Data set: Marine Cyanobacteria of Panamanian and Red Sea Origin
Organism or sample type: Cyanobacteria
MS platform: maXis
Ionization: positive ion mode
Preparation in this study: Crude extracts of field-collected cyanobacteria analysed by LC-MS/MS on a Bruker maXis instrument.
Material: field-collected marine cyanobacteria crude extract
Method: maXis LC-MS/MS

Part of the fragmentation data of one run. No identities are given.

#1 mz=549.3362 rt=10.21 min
strong (>30%): 475.249 477.266 503.243 547.234 549.339
medium (5-30%): 216.067 225.075 258.149 265.070 361.190 377.196 433.243 437.212 447.196 448.233 449.262 449.326 459.181 460.234 461.194 462.246 476.219 478.271 488.221 489.218 504.247 505.256 506.256 515.239 521.247 522.251 523.252 531.241 547.331 547.378
weak (<5%): 179.071

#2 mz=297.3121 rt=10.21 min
strong (>30%): 239.236 257.247 258.249
medium (5-30%): 95.081 97.100 103.058 111.118 125.131 141.160 146.100 155.181 167.178 183.208 227.232 240.240 251.268 275.256 276.262
weak (<5%): 127.145 137.130 139.145 149.130 153.161 177.165 187.170 197.228 295.126 297.315

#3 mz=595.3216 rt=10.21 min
strong (>30%): 155.107 595.328
medium (5-30%): 113.094 128.057 137.095 143.080 147.080 149.095 155.083 169.119 171.120 173.131 177.130 195.135 204.086 228.135 230.097 237.166 288.142 314.163 402.220 421.241 429.276 434.251 435.256 498.309 522.295 533.255 566.286 567.299 593.279
weak (<5%): 131.085 333.236 343.231 466.272 521.356

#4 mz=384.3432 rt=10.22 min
strong (>30%): 338.305
medium (5-30%): 121.101 149.134 293.280 310.312 311.305 339.309 340.311 382.286 384.348
weak (<5%): 137.057 157.092 157.120 167.143 177.164 211.139 238.171 275.262 295.286 310.279 312.292 320.312 354.263 366.351 367.339

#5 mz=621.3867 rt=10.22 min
strong (>30%): 621.392
medium (5-30%): 177.088 529.326 530.331
weak (<5%): 109.026 119.087 122.034 134.070 192.112 217.116 254.100 259.131 261.143 262.148 273.146 274.156 285.143 299.160 311.161 312.167 326.181 327.194 337.179 338.184 351.194 377.209 391.232 455.300 463.281 467.290 531.328 581.307 590.439 591.339 619.365 619.407

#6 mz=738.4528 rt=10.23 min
strong (>30%): 738.458
medium (5-30%): 149.099 515.248 681.405 708.440 736.405
weak (<5%): 123.083 185.098 289.335 382.300 383.319 385.269 439.313 525.327 649.450 680.407 683.495 704.499 735.467 735.565

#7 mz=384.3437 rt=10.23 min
strong (>30%): 338.307
medium (5-30%): 97.099 111.131 175.111 209.200 293.285 310.313 311.316 312.300 339.311 340.311 381.296 382.282 384.346
weak (<5%): 153.129 163.093 219.210 275.277 294.285 310.279 313.236 331.211 332.657 367.350

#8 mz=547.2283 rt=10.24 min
strong (>30%): 461.197 476.220 477.227 477.258 503.245 521.255
medium (5-30%): 420.230 421.236 422.248 446.209 447.179 448.223 449.226 449.275 462.199 475.210 475.246 478.267 487.209 488.218 489.229 493.259 494.263 501.223 504.248 505.261 506.261 522.257 545.368 547.230
weak (<5%): 406.216 419.179 419.231 479.270 502.233 523.260

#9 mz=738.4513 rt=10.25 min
strong (>30%): 738.460
medium (5-30%): 708.454 736.509
weak (<5%): 147.126 149.019 184.076 264.131 365.296 406.171 706.441 709.439 721.332 735.479

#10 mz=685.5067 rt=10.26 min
strong (>30%): 683.508
medium (5-30%): 681.418 682.419 683.422 685.514
weak (<5%): 653.494 654.500

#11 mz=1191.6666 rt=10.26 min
strong (>30%): 533.254 534.258
medium (5-30%): 535.261 549.248 641.420 642.422
weak (<5%): 531.235 536.266 643.426 659.426

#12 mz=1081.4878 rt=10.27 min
strong (>30%): 533.256 534.259
medium (5-30%): 535.263 549.252 550.254
weak (<5%): 515.244 516.248 531.239 536.265

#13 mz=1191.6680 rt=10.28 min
strong (>30%): 533.254 534.259
medium (5-30%): 535.264 641.421
weak (<5%): 531.239 536.263 549.249 642.423 643.426 659.431

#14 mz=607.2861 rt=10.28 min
strong (>30%): 607.292
medium (5-30%): 434.245 447.218 460.222 461.232 533.255 534.256 535.268 536.272
weak (<5%): 121.098 204.134 221.137 272.159 292.234 317.205 434.204 435.239 445.259 448.216 462.243 487.259 489.267 505.220 506.232 508.280 517.221 519.230 537.255 550.251 551.271 560.325 562.156 578.245 579.294 604.377 605.414

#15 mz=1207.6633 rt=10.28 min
strong (>30%): 549.249 550.255 659.429
medium (5-30%): 149.096 533.254 534.260 549.333 551.255 641.419 642.429 660.434 661.439
weak (<5%): 169.101 179.106 197.129 199.149 225.121 253.192 277.194 329.225 341.207 471.313 501.318 535.259 545.217 547.231 555.232 567.361 568.374 581.405 582.389 622.395 662.447 680.309 680.416 681.412

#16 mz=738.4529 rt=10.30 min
strong (>30%): 738.459
medium (5-30%): 708.451
weak (<5%): 143.090 147.119 195.137 209.131 212.132 267.175 312.194 406.331 498.383 558.334 571.387 679.485 680.473 691.514 706.448 709.449 720.497 735.467 736.486 736.563

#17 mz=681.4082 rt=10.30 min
strong (>30%): 681.412
medium (5-30%): 353.302 527.318 603.380 621.386
weak (<5%): 128.061 149.096 151.075 177.090 178.164 184.125 199.107 199.147 285.210 437.341 438.345 449.277 460.268 467.293 468.298 484.221 485.233 524.323 589.398 598.618 604.383 619.378 622.384 648.434 650.402 651.451 653.493 654.491 664.407 678.458 679.398

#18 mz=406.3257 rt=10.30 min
strong (>30%): 406.329
medium (5-30%): 105.073 135.029 138.041 147.117 180.082 203.180 206.100 217.197 247.210 250.174 251.176 342.184 404.317
weak (<5%): 121.100 221.172 311.268 339.214 374.217 375.337

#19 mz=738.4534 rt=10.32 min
strong (>30%): 738.460
weak (<5%): 406.328 567.380 571.373 679.469 680.467 706.431 707.424 708.446 709.451 710.431 712.538 735.493

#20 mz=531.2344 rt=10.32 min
strong (>30%): 435.255 447.217 507.274 515.244 516.248 531.237
medium (5-30%): 420.231 433.204 434.244 446.243 459.221 461.233 462.237 463.283 473.233 476.249 485.197 487.248 498.205 499.212 500.220 501.223 505.259 506.230 513.228 514.231 529.372
weak (<5%): 405.208 448.219 471.253 472.244 474.243 477.265 486.202 517.254 518.234

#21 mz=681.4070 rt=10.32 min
strong (>30%): 681.415
medium (5-30%): 353.301 603.378 604.390 621.389 679.395
weak (<5%): 119.089 143.085 147.119 171.117 202.072 209.137 220.123 223.145 235.161 263.174 312.114 349.198 350.194 354.304 355.319 392.236 435.258 460.256 512.213 524.316 527.312 528.306 529.329 530.355 589.343 653.508 663.406 665.402 678.495 679.337

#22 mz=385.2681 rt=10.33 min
strong (>30%): 338.305 339.308 385.273
medium (5-30%): 105.069 157.097 177.164 195.172 197.855 202.172 234.168 259.126 261.217 294.281 310.313 311.287 320.287 327.222 366.337 383.303

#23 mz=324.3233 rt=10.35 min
strong (>30%): 324.326
medium (5-30%): 121.102 126.104 180.084 247.239 265.249 266.248 284.289

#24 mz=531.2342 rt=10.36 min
strong (>30%): 435.251 447.218 507.275 515.243 531.240
medium (5-30%): 249.136 405.199 433.202 434.245 448.261 461.234 462.241 463.288 471.261 472.221 472.259 477.263 485.183 488.232 489.257 490.238 491.208 492.240 498.201 500.218 501.222 505.254 506.233 514.226 516.249 516.430 517.258 518.227 520.238 528.449 529.364

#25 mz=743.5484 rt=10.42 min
strong (>30%): 741.548
medium (5-30%): 711.536 712.543 739.462 740.463 741.456 743.552
weak (<5%): 710.464

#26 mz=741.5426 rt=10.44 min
strong (>30%): 741.547
medium (5-30%): 711.535 712.547 738.459 739.460
weak (<5%): 251.172 282.936 325.120 433.333 441.282 738.364 739.358

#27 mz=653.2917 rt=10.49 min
strong (>30%): 565.244 566.247 651.317 653.294
medium (5-30%): 130.088 146.110 149.094 173.090 225.169 276.176 277.191 287.181 303.171 361.233 382.302 407.245 479.231 492.202 503.243 504.246 521.254 532.240 533.259 537.252 561.286 567.254 577.281 605.286 633.297 634.330 639.404 641.412 650.446 651.419
weak (<5%): 253.156 643.802

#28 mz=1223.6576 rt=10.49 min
strong (>30%): 565.243 566.248
medium (5-30%): 563.224 567.250 607.289 608.297 659.429 660.440
weak (<5%): 122.103 145.097 184.130 199.107 199.145 203.105 278.202 283.204 291.175 293.786 373.251 500.850 564.220 565.377 565.555 567.366 568.252 582.390 587.246 595.293 607.420 629.306 636.403 638.413 641.439 658.430 661.435 662.438

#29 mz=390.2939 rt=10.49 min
strong (>30%): 390.297
medium (5-30%): 181.099 388.292
weak (<5%): 149.022 329.248

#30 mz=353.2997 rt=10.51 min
strong (>30%): 353.301
medium (5-30%): 293.170 310.270 313.300 331.299 351.292 351.341
weak (<5%): 350.298 351.210

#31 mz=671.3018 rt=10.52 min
strong (>30%): 390.297 671.306
medium (5-30%): 105.068 121.063 145.102 159.077 183.116 207.123 259.151 269.180 273.149 278.173 279.145 309.131 331.319 333.195 378.215 387.290 391.301 522.256 537.251 550.253 565.246 569.313 607.256 608.257 625.261 626.260 639.281 640.279 657.421 668.372 668.509 669.158 669.333 669.459

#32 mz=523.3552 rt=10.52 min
strong (>30%): 523.360
medium (5-30%): 121.100 155.108 220.132 356.809 359.282 377.306 402.247 447.211 466.308 505.351 520.239 521.350

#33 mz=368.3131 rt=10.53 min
strong (>30%): 130.086 368.315
medium (5-30%): 131.087 308.296 309.298 336.291 365.301 366.304
weak (<5%): 95.087 123.115 133.104 157.097 165.143 186.137 351.317 356.903

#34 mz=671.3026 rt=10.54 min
strong (>30%): 390.297
medium (5-30%): 247.147 331.319 391.298 625.265 635.423 653.532 668.190 671.306
weak (<5%): 109.101 121.097 133.106 149.091 167.106 284.293 297.189 308.223 345.201 357.212 392.298 494.152 539.869 550.254 552.257 565.260 594.163 595.161 596.169 609.376 639.402 640.294 651.508 668.450 669.317 669.419 669.459

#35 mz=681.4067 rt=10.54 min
strong (>30%): 353.303 354.303
medium (5-30%): 144.080 161.104 261.146 284.295 351.289 368.316 399.337 472.315 678.430 678.509 679.396 679.445 681.411
weak (<5%): 107.084 121.102 149.093 169.106 191.101 230.104 262.704 263.159 271.171 282.286 350.292 382.298 397.324 461.317 477.315 533.341 576.238 603.389 607.302 636.305 677.434

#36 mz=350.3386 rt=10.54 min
strong (>30%): 350.342
medium (5-30%): 109.101 119.082 198.184 218.859 306.285 307.277 329.244 348.770

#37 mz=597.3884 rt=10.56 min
strong (>30%): 119.086 131.085 145.100 147.117 159.117 173.131 209.130 595.295 597.391
medium (5-30%): 105.070 109.101 133.098 143.081 155.106 156.093 157.103 160.121 171.117 175.110 181.121 195.113 197.130 201.129 201.164 213.161 215.145 237.166 239.144 263.173 289.215 299.202 379.260 475.216 505.328 563.257 579.382

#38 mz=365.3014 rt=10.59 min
strong (>30%): 130.086
medium (5-30%): 145.099 150.137 159.115 171.121 211.111 247.248 273.252 308.294 336.291 358.238 363.291
weak (<5%): 117.074 129.068 131.082 149.022 157.104 158.099 173.135 183.121 185.129 241.188 311.260 319.264

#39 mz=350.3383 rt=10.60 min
strong (>30%): 350.342
medium (5-30%): 91.052 103.054 125.097 139.003 144.081 153.138 156.139 160.124 170.154 179.069 179.153 187.151 194.889 196.102 198.183 206.994 256.150 266.239 307.236 320.237

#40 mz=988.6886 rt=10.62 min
strong (>30%): 621.391 622.394
medium (5-30%): 390.298 623.394 697.400
weak (<5%): 121.099 135.080 189.124 207.177 215.145 259.042 317.217 391.304 399.270 411.201 467.284 529.329 530.346 563.266 565.277 566.282 579.288 617.408 619.380 619.462 620.375 620.605 622.477 624.159 624.287 624.402 625.292 657.409 698.405 986.535 986.665
